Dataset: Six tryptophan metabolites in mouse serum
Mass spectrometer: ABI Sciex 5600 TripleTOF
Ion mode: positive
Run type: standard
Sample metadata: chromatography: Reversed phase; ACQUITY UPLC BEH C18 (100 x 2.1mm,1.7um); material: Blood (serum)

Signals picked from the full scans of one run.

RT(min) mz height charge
16.00 747.5887 1.1e3 -
16.00 844.5503 1.1e3 -
16.04 833.5250 1.2e3 -
16.04 929.4857 1.2e3 1
16.04 480.3326 1.1e3 -
16.04 883.4987 7.5e2 -
16.08 765.5660 1.2e3 -
16.08 831.0636 9.4e2 -
16.08 812.0306 7.7e2 -
16.12 421.7579 1.3e3 -
16.12 798.5395 1.2e3 -
16.12 968.4689 1.2e3 -
16.12 842.6046 1.1e3 -
16.12 848.0377 9.5e2 -
16.16 837.0271 1.3e3 -
16.16 331.2100 1.1e3 -
16.20 910.4936 1.2e3 -
16.20 805.9970 8.9e2 -
16.24 788.5927 1.3e3 -
16.24 367.2722 5.1e2 -
16.28 754.5444 1.3e3 -
16.28 150.1270 6.5e2 -
16.32 873.5662 1.1e3 -
16.36 361.2768 9.3e2 -
16.39 716.4491 1.2e3 -
16.39 388.1653 1.1e3 -
16.39 438.3742 8.0e2 -
16.39 388.2535 7.5e2 -
16.39 788.6078 6.7e2 -
16.43 752.5636 1.3e3 -
16.43 184.0741 1.0e3 -
16.47 421.7614 1.3e3 -
16.47 664.4569 1.2e3 -
16.47 825.0602 8.9e2 -
16.47 145.9538 6.6e2 -
16.51 860.5022 1.1e3 -
16.51 823.6114 1.0e3 -
16.51 856.5362 9.8e2 -
16.55 361.2723 1.1e3 -
16.59 864.5302 1.3e3 -
